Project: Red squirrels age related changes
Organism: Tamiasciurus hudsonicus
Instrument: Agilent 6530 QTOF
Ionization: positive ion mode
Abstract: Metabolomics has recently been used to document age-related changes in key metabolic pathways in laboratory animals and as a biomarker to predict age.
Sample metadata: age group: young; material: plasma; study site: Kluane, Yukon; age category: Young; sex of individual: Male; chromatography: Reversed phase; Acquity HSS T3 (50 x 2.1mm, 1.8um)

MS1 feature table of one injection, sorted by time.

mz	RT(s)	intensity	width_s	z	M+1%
547.219	970	5.9e3	5	1	39
569.200	970	5.8e3	5	1	38
167.013	973	6.6e3	397	-	-
235.166	974	4.7e3	8	-	-
348.275	977	1.1e4	5	1	26
250.178	979	1.9e4	6	1	17
618.157	979	5.5e3	7	1	37
183.079	981	3.0e3	7	-	-
182.985	982	1.1e4	454	1	14
515.296	982	4.5e3	5	1	48
421.276	982	4.1e3	5	1	35
573.232	984	1.3e4	5	1	34
551.250	984	1.1e4	5	1	32
777.695	984	9.7e3	5	1	18
375.218	984	7.1e3	6	1	28
568.277	984	3.0e3	6	1	30
357.204	988	1.4e4	5	1	27
317.212	989	1.1e4	5	1	25
391.211	990	5.0e3	5	1	23
457.244	991	1.1e4	5	1	30
511.165	991	3.2e3	5	1	34
329.208	991	3.1e3	6	-	-
537.271	991	3.0e3	4	-	-
248.100	991	6.5e3	5	2	31
376.269	994	1.5e4	5	1	23
193.121	994	3.5e3	5	-	-
375.109	995	1.4e4	5	1	25
397.090	995	8.6e3	4	1	25
418.224	998	3.1e3	5	1	38
404.208	998	1.5e4	5	-	-
290.212	998	1.1e4	5	1	24
405.217	998	4.7e3	6	1	26
425.138	998	3.4e3	5	1	28
237.153	1002	3.5e3	7	-	-
323.184	1003	7.4e3	6	1	17
446.140	1003	3.0e3	9	2	63
195.138	1004	9.5e3	5	1	15
227.165	1004	9.0e3	5	1	20
253.143	1004	7.4e3	5	-	-
235.132	1004	5.2e3	5	-	-
213.149	1004	5.0e3	5	1	17
271.088	1005	5.1e3	6	1	20
240.068	1005	3.8e3	5	-	-
224.101	1006	4.1e3	3	-	-
401.247	1006	7.4e3	5	1	25
194.118	1007	1.4e4	5	-	-
357.205	1007	3.2e3	7	-	-
299.199	1007	3.3e3	5	1	21
143.995	1007	3.2e3	3	-	-
201.185	1008	5.3e3	8	1	15
295.190	1009	5.4e3	5	-	-
223.167	1009	1.3e4	8	-	-
197.095	1010	5.6e3	6	1	17
580.289	1011	4.8e3	5	1	34
279.158	1013	1.1e4	5	1	18
680.005	1013	3.6e3	4	3	103
257.172	1013	3.4e3	6	-	-
257.115	1013	6.3e3	6	1	18
235.134	1014	7.3e3	6	-	-
301.075	1015	4.1e3	6	1	19
206.121	1016	1.5e4	6	-	-
228.104	1016	7.0e3	6	1	19
328.154	1016	3.5e3	4	-	-
306.171	1016	9.6e3	5	-	-
295.227	1017	7.4e3	6	1	25
201.186	1017	5.2e3	4	1	20
285.185	1017	4.4e3	5	-	-
143.996	1017	3.3e3	5	-	-
263.200	1017	4.5e3	4	1	21
288.291	1018	1.8e4	5	1	19
348.274	1018	4.0e3	6	1	30
195.138	1018	3.9e3	11	-	-
317.212	1018	7.0e3	9	1	32
225.148	1018	6.4e3	5	1	14
185.151	1018	3.6e3	6	-	-
369.200	1018	3.5e3	12	-	-
351.216	1019	4.9e3	39	-	-
169.159	1020	1.6e4	5	1	15
192.074	1020	8.7e3	5	2	25
399.112	1020	4.5e3	6	1	22
376.270	1020	3.3e3	6	-	-
362.219	1021	1.3e4	5	1	26
327.182	1021	8.4e3	4	-	-
398.104	1021	3.4e3	5	-	-
313.182	1022	1.1e4	6	1	26
331.193	1023	4.7e3	6	1	25
303.233	1023	4.1e3	4	1	28
409.174	1023	3.2e3	3	1	36
174.131	1023	1.7e4	6	1	15
319.225	1023	3.7e3	6	1	24
239.163	1023	3.2e3	5	-	-
324.244	1024	7.3e3	5	-	-
359.220	1025	1.1e4	5	1	26
162.626	1025	5.7e3	5	2	21
301.215	1025	3.8e3	8	1	32
267.158	1026	1.1e4	4	1	20
455.226	1026	3.5e3	6	1	30
327.196	1026	3.3e3	5	-	-
235.135	1027	4.7e3	6	-	-
309.203	1027	6.2e3	11	1	23
